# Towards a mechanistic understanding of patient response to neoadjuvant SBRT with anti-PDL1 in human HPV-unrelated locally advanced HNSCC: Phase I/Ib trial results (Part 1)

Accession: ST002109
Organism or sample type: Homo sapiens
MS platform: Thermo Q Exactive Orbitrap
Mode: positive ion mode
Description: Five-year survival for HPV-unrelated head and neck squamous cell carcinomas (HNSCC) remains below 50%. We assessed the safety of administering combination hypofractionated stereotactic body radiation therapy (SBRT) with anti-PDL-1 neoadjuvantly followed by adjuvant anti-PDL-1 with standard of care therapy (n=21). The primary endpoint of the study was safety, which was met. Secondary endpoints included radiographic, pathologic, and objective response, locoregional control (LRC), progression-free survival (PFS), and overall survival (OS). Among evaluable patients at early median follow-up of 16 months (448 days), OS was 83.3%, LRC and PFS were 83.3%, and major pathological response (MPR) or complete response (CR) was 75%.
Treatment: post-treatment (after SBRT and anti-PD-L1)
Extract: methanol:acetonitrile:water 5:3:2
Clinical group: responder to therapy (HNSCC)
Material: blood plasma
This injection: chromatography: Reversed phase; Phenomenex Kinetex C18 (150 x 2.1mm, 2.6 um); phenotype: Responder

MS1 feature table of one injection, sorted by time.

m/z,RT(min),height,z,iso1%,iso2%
355.282,2.70,3.3e4,-,-,-
146.117,2.70,3.1e4,-,-,-
108.081,2.70,3.0e4,-,-,-
526.431,2.70,2.5e4,1,31,-
443.334,2.70,2.3e4,-,-,-
333.300,2.70,2.2e4,-,-,-
377.326,2.70,1.9e4,-,-,-
570.457,2.70,1.9e4,-,-,-
830.565,2.70,1.8e4,1,48,-
828.550,2.70,1.7e4,-,-,-
122.925,2.70,1.6e4,-,-,-
254.248,2.70,1.5e4,-,-,-
795.572,2.70,1.2e4,-,-,-
733.556,2.70,1.2e4,-,-,-
121.975,2.70,1.1e4,-,-,-
487.360,2.70,9.9e3,-,-,-
546.354,2.70,9.9e3,-,-,-
705.580,2.70,9.2e3,-,-,-
158.964,2.70,8.6e3,-,-,-
79.042,2.70,8.5e3,-,-,-
824.554,2.70,8.4e3,-,-,-
726.559,2.70,7.6e3,-,-,-
768.551,2.70,7.5e3,-,-,-
136.112,2.70,7.3e3,-,-,-
133.076,2.70,6.8e3,-,-,-
814.686,2.70,6.5e3,-,-,-
142.050,2.70,6.5e3,-,-,-
111.044,2.70,6.0e3,-,-,-
157.097,2.70,5.7e3,-,-,-
425.287,2.70,7.6e4,1,25,-
420.331,2.70,5.2e4,1,28,-
171.138,2.70,1.7e4,-,-,-
595.156,2.70,8.3e3,-,-,-
99.019,2.70,7.6e3,-,-,-
630.193,2.70,6.4e3,-,-,-
170.081,2.70,6.2e3,-,-,-
166.086,2.70,6.1e3,-,-,-
113.060,2.71,3.6e4,-,-,-
112.040,2.71,1.2e4,-,-,-
86.037,2.71,1.2e4,-,-,-
214.108,2.71,9.4e3,-,-,-
184.957,2.71,9.2e3,-,-,-
256.263,2.71,8.6e3,-,-,-
391.284,2.71,8.5e3,-,-,-
139.158,2.71,8.4e3,-,-,-
160.080,2.71,8.3e3,-,-,-
141.015,2.71,7.8e3,-,-,-
219.107,2.71,7.4e3,-,-,-
85.053,2.71,7.0e3,-,-,-
169.145,2.71,6.2e3,-,-,-
116.053,2.72,6.8e3,-,-,-
90.092,2.72,8.0e3,-,-,-
554.176,2.73,3.7e4,1,42,32
146.081,2.73,1.1e4,-,-,-
136.076,2.73,8.2e3,-,-,-
129.102,2.73,7.9e3,-,-,-
168.065,2.73,7.8e3,-,-,-
281.247,2.74,2.7e4,-,-,-
129.139,2.74,6.8e3,-,-,-
782.059,2.75,1.0e4,-,-,-
794.565,2.75,1.1e4,-,-,-
126.030,2.75,9.2e3,-,-,-
356.070,2.75,8.6e3,-,-,-
811.667,2.76,1.2e4,-,-,-
840.523,2.76,1.2e4,-,-,-
835.602,2.76,9.0e3,-,-,-
705.581,2.76,8.8e3,-,-,-
831.568,2.76,6.9e3,-,-,-
197.067,2.78,6.6e3,-,-,-
143.045,2.78,7.9e3,-,-,-
147.079,2.78,7.1e3,-,-,-
222.098,2.78,7.0e3,-,-,-
269.226,2.79,4.7e4,-,-,-
169.108,2.79,8.3e3,-,-,-
158.964,2.79,7.7e3,-,-,-
70.030,2.79,7.5e3,-,-,-
137.107,2.79,7.5e3,-,-,-
83.081,2.80,1.6e4,-,-,-
595.156,2.80,9.8e3,-,-,-
219.107,2.80,8.2e3,-,-,-
125.035,2.80,8.0e3,-,-,-
158.056,2.80,7.5e3,-,-,-
213.142,2.80,7.4e3,-,-,-
110.080,2.80,6.6e3,-,-,-
115.070,2.80,6.4e3,-,-,-
109.059,2.80,6.2e3,-,-,-
80.949,2.80,9.1e4,-,-,-
152.071,2.80,1.1e4,-,-,-
546.353,2.80,9.0e3,-,-,-
132.003,2.80,8.9e3,-,-,-
257.114,2.80,8.5e3,-,-,-
675.542,2.80,8.0e3,-,-,-
544.338,2.80,7.8e3,-,-,-
465.128,2.80,6.9e3,-,-,-
140.126,2.80,6.1e3,-,-,-
744.553,2.82,1.2e4,-,-,-
112.896,2.82,1.1e4,-,-,-
174.128,2.82,7.9e3,-,-,-
105.043,2.83,1.7e5,-,-,-
69.046,2.83,8.5e4,-,-,-
264.090,2.83,1.5e4,-,-,-
100.113,2.83,1.3e4,-,-,-
194.140,2.83,1.3e4,-,-,-
480.308,2.83,1.2e4,-,-,-
776.606,2.83,9.1e3,-,-,-
224.067,2.83,9.1e3,-,-,-
121.040,2.83,8.2e3,-,-,-
838.508,2.83,8.1e3,-,-,-
158.081,2.83,6.9e3,-,-,-
391.284,2.83,7.5e3,-,-,-
147.079,2.84,8.8e3,-,-,-
184.957,2.84,7.2e3,-,-,-
113.060,2.85,3.5e4,-,-,-
156.065,2.85,7.6e3,-,-,-
76.059,2.85,1.3e4,-,-,-
149.071,2.85,1.1e4,-,-,-
241.074,2.85,1.1e4,-,-,-
374.098,2.85,1.1e4,-,-,-
281.052,2.85,9.7e3,-,-,-
629.195,2.85,9.0e3,-,-,-
123.069,2.85,8.9e3,-,-,-
123.043,2.85,8.3e3,-,-,-
178.081,2.85,8.3e3,-,-,-
111.044,2.85,7.4e3,-,-,-
157.080,2.85,7.2e3,-,-,-
157.097,2.85,6.2e3,-,-,-
122.925,2.86,1.4e4,-,-,-
142.050,2.87,9.1e3,-,-,-
87.045,2.87,9.0e3,-,-,-
121.051,2.87,7.5e3,-,-,-
171.138,2.87,6.3e3,-,-,-
268.263,2.87,1.5e4,-,-,-
269.211,2.87,8.1e3,-,-,-
102.068,2.87,6.5e3,-,-,-
299.079,2.88,6.8e3,-,-,-
203.092,2.89,9.1e3,-,-,-
135.003,2.90,7.1e3,-,-,-
226.216,2.91,9.5e3,-,-,-
180.113,2.91,7.7e3,-,-,-
70.030,2.91,6.2e3,-,-,-
282.279,2.92,1.8e4,-,-,-
614.776,2.92,1.6e4,-,-,-
798.538,2.92,1.3e4,-,-,-
228.232,2.92,1.0e4,-,-,-
181.145,2.92,1.0e4,-,-,-
785.650,2.92,8.3e3,-,-,-
196.119,2.93,8.9e3,-,-,-
158.081,2.93,7.2e3,-,-,-
135.055,2.93,5.9e3,-,-,-
113.060,2.94,3.4e4,-,-,-
127.062,2.94,9.2e3,-,-,-
595.156,2.94,8.3e3,-,-,-
181.085,2.94,6.9e3,-,-,-
131.534,2.94,1.0e4,-,-,-
374.099,2.94,8.7e3,-,-,-
231.135,2.94,8.2e3,-,-,-
116.053,2.94,7.1e3,-,-,-
83.486,2.96,1.8e4,-,-,-
109.059,2.96,8.4e3,-,-,-
129.102,2.97,1.6e4,-,-,-
130.098,2.97,1.2e4,-,-,-
99.069,2.97,8.7e3,-,-,-
133.076,2.97,8.4e3,-,-,-
230.103,2.97,6.7e3,-,-,-
146.117,2.98,6.7e4,-,-,-
756.551,2.98,3.5e4,-,-,-
96.922,2.98,1.9e4,-,-,-
209.154,2.98,1.8e4,-,-,-
223.988,2.98,1.5e4,-,-,-
73.077,2.98,1.4e4,-,-,-
636.758,2.98,1.4e4,-,-,-
121.975,2.98,1.3e4,-,-,-
111.021,2.98,1.2e4,-,-,-
797.586,2.98,1.2e4,-,-,-
281.165,2.98,1.1e4,-,-,-
109.102,2.98,9.6e3,-,-,-
151.087,2.98,9.1e3,-,-,-
113.091,2.98,8.6e3,-,-,-
142.123,2.98,8.2e3,-,-,-
113.060,2.99,3.3e4,-,-,-
226.180,2.99,2.5e4,-,-,-
160.080,2.99,1.3e4,-,-,-
206.140,2.99,1.2e4,-,-,-
795.572,2.99,1.2e4,-,-,-
142.050,2.99,1.0e4,-,-,-
161.078,2.99,1.0e4,-,-,-
213.983,2.99,9.4e3,-,-,-
83.025,2.99,9.0e3,-,-,-
146.081,2.99,8.5e3,-,-,-
122.035,2.99,7.4e3,-,-,-
391.284,2.99,9.5e3,-,-,-
297.242,2.99,8.6e3,-,-,-
83.082,3.00,2.0e4,-,-,-
176.101,3.00,9.7e3,-,-,-
164.069,3.00,8.2e3,-,-,-
115.050,3.01,1.7e5,-,-,-
77.043,3.01,3.1e4,-,-,-
86.037,3.01,1.7e4,-,-,-
70.030,3.01,1.4e4,-,-,-
127.074,3.01,1.2e4,-,-,-
127.106,3.01,1.1e4,-,-,-
72.058,3.01,1.1e4,-,-,-
162.077,3.01,1.0e4,-,-,-
224.067,3.01,9.8e3,-,-,-
180.124,3.01,9.7e3,-,-,-
70.041,3.01,8.4e3,-,-,-
110.522,3.01,7.5e3,-,-,-
834.598,3.01,1.1e4,-,-,-
85.029,3.01,1.1e4,-,-,-
108.064,3.01,9.2e3,-,-,-
111.044,3.01,8.8e3,-,-,-
538.164,3.02,1.1e4,-,-,-
155.118,3.02,9.4e3,-,-,-
180.113,3.02,9.0e3,-,-,-
137.095,3.03,1.2e4,-,-,-
557.094,3.03,1.4e4,-,-,-
370.355,3.03,1.4e4,-,-,-
181.145,3.03,1.1e4,-,-,-
150.128,3.03,9.2e3,-,-,-
102.068,3.03,7.8e3,-,-,-
104.107,3.04,3.5e5,-,-,-
536.165,3.04,4.6e4,1,45,-
828.549,3.04,9.7e3,-,-,-
113.060,3.05,4.0e4,-,-,-
340.393,3.05,1.7e4,-,-,-
555.176,3.05,1.0e4,-,-,-
241.074,3.05,9.7e3,-,-,-
228.196,3.05,3.1e4,-,-,-
298.082,3.05,1.5e4,-,-,-
110.080,3.05,1.3e4,-,-,-
99.069,3.05,1.2e4,-,-,-
465.128,3.05,1.1e4,-,-,-
244.191,3.06,1.7e4,-,-,-
121.040,3.06,1.3e4,-,-,-
248.059,3.06,1.3e4,-,-,-
281.247,3.06,1.0e4,-,-,-
113.060,3.07,4.0e4,-,-,-
86.084,3.07,1.3e4,-,-,-
629.194,3.07,1.3e4,-,-,-
150.085,3.07,1.2e4,-,-,-
153.066,3.07,1.1e4,-,-,-
115.050,3.07,2.0e5,-,-,-
147.079,3.07,1.8e4,-,-,-
178.072,3.07,1.5e4,-,-,-
213.098,3.07,1.3e4,-,-,-
222.098,3.07,1.2e4,-,-,-
161.078,3.07,1.2e4,-,-,-
97.053,3.07,1.2e4,-,-,-
241.119,3.07,1.2e4,-,-,-
231.135,3.07,1.1e4,-,-,-
100.053,3.07,1.1e4,-,-,-
205.096,3.07,9.9e3,-,-,-
269.107,3.07,9.4e3,-,-,-
180.113,3.08,1.4e4,-,-,-
166.080,3.08,1.1e4,-,-,-
155.056,3.08,9.7e3,-,-,-
230.103,3.09,1.7e4,-,-,-
139.158,3.09,1.4e4,-,-,-
158.081,3.09,1.4e4,-,-,-
281.051,3.09,1.4e4,-,-,-
202.072,3.09,1.2e4,-,-,-
199.988,3.09,1.3e4,-,-,-
164.069,3.09,9.3e3,-,-,-
82.639,3.10,2.4e4,-,-,-
121.051,3.10,1.3e4,-,-,-
224.067,3.10,1.0e4,-,-,-
135.055,3.10,8.8e3,-,-,-
247.096,3.11,1.1e4,-,-,-
236.998,3.11,1.1e4,-,-,-
83.025,3.11,1.0e4,-,-,-
114.030,3.11,9.6e3,-,-,-
129.102,3.12,1.0e4,-,-,-
97.072,3.12,9.3e3,-,-,-
628.194,3.13,3.9e4,1,47,-
732.552,3.13,9.3e3,-,-,-
366.373,3.14,2.8e4,-,-,-
297.242,3.14,1.3e4,-,-,-
199.988,3.14,2.3e4,-,-,-
164.094,3.14,2.0e4,-,-,-
165.983,3.14,2.0e4,-,-,-
537.148,3.14,1.8e4,-,-,-
148.051,3.14,1.4e4,-,-,-
124.059,3.14,1.3e4,-,-,-
161.078,3.14,1.2e4,-,-,-
224.012,3.14,1.1e4,-,-,-
216.088,3.15,1.6e4,-,-,-
299.258,3.15,1.6e4,-,-,-
170.096,3.15,1.5e4,-,-,-
167.930,3.15,1.3e4,-,-,-
145.097,3.15,1.2e4,-,-,-
798.538,3.15,1.2e4,-,-,-
85.061,3.15,1.2e4,-,-,-
121.064,3.16,3.1e5,-,-,-
109.076,3.16,1.6e5,-,-,-
112.051,3.16,1.4e5,-,-,-
127.062,3.16,1.6e4,-,-,-
157.080,3.16,1.4e4,-,-,-
166.086,3.16,1.4e4,-,-,-
160.080,3.16,1.4e4,-,-,-
189.077,3.16,1.4e4,-,-,-
102.068,3.16,1.3e4,-,-,-
215.104,3.16,1.3e4,-,-,-
156.065,3.16,1.3e4,-,-,-
164.118,3.16,1.3e4,-,-,-
158.081,3.16,1.2e4,-,-,-
85.053,3.16,1.1e4,-,-,-
100.051,3.16,1.9e5,-,-,-
69.046,3.16,1.7e5,-,-,-
107.061,3.16,1.6e5,-,-,-
113.060,3.16,4.6e4,-,-,-
86.037,3.16,2.3e4,-,-,-
127.074,3.16,2.0e4,-,-,-
125.035,3.16,1.7e4,-,-,-
97.053,3.16,1.6e4,-,-,-
83.487,3.16,1.4e4,-,-,-
75.032,3.16,1.4e4,-,-,-
636.758,3.16,1.3e4,-,-,-
71.025,3.16,1.3e4,-,-,-
213.098,3.16,1.3e4,-,-,-
73.066,3.16,1.2e4,-,-,-
89.035,3.16,1.1e4,-,-,-
804.550,3.17,4.2e4,-,-,-
429.373,3.17,3.8e4,-,-,-
770.565,3.17,1.7e4,-,-,-
154.086,3.17,1.6e4,-,-,-
226.216,3.17,1.3e4,-,-,-
268.263,3.17,1.3e4,-,-,-
119.046,3.17,1.2e4,-,-,-
840.522,3.17,1.2e4,-,-,-
521.343,3.17,1.2e4,-,-,-
137.107,3.17,1.2e4,-,-,-
206.140,3.17,1.0e4,-,-,-
80.949,3.18,1.3e5,-,-,-
180.124,3.18,1.5e4,-,-,-
236.998,3.18,1.4e4,-,-,-
131.534,3.18,1.3e4,-,-,-
206.067,3.18,1.0e4,-,-,-
82.946,3.18,4.8e4,-,-,-
797.585,3.18,1.5e4,-,-,-
725.556,3.18,1.1e4,-,-,-
431.384,3.19,4.1e4,-,-,-
122.925,3.19,3.0e4,-,-,-
254.248,3.19,2.1e4,-,-,-
154.134,3.19,1.9e4,-,-,-
150.128,3.19,1.9e4,-,-,-
127.106,3.19,1.8e4,-,-,-
241.074,3.19,1.4e4,-,-,-
374.098,3.19,1.4e4,-,-,-
629.194,3.19,1.2e4,-,-,-
108.045,3.20,1.8e4,-,-,-
146.081,3.20,1.4e4,-,-,-
202.072,3.20,1.4e4,-,-,-
150.077,3.20,1.1e4,-,-,-
123.069,3.20,1.2e4,-,-,-
154.093,3.20,1.2e4,-,-,-
110.080,3.20,1.2e4,-,-,-
178.081,3.20,1.0e4,-,-,-
83.040,3.21,2.6e4,-,-,-
732.552,3.21,1.4e4,-,-,-
85.068,3.21,2.2e4,-,-,-
227.154,3.21,1.8e4,-,-,-
113.091,3.21,1.6e4,-,-,-
223.988,3.21,1.4e4,-,-,-
109.102,3.21,1.3e4,-,-,-
156.065,3.21,1.1e4,-,-,-
113.060,3.22,3.8e4,-,-,-
776.231,3.22,2.4e4,-,-,-
231.135,3.22,1.3e4,-,-,-
238.130,3.24,1.4e5,-,-,-
82.638,3.24,4.2e4,-,-,-
83.486,3.24,4.1e4,-,-,-
181.084,3.24,1.9e4,-,-,-
189.101,3.24,1.2e4,-,-,-
135.055,3.25,1.5e4,-,-,-
152.071,3.25,1.4e4,-,-,-
132.066,3.25,1.3e4,-,-,-
201.096,3.25,1.1e4,-,-,-
104.107,3.25,3.7e5,-,-,-
430.380,3.25,1.2e5,-,-,-
134.045,3.25,2.4e4,-,-,-
96.922,3.25,2.0e4,-,-,-
669.174,3.25,1.5e4,-,-,-
81.054,3.25,1.2e4,-,-,-
171.076,3.26,3.0e4,-,-,-
94.041,3.26,1.9e4,-,-,-
189.077,3.26,1.7e4,-,-,-
176.082,3.26,1.7e4,-,-,-
102.068,3.26,1.5e4,-,-,-
175.061,3.26,1.4e4,-,-,-
90.056,3.26,3.3e5,-,-,-
111.092,3.26,3.0e5,-,-,-
130.050,3.26,2.9e5,1,7,-
114.092,3.26,1.9e5,1,8,-
118.050,3.26,1.8e5,-,-,-
131.082,3.26,1.6e5,-,-,-
105.091,3.26,1.3e5,-,-,-
141.079,3.26,1.2e5,-,-,-
239.133,3.26,2.8e4,-,-,-
69.071,3.26,2.7e4,-,-,-
160.087,3.26,2.5e4,-,-,-
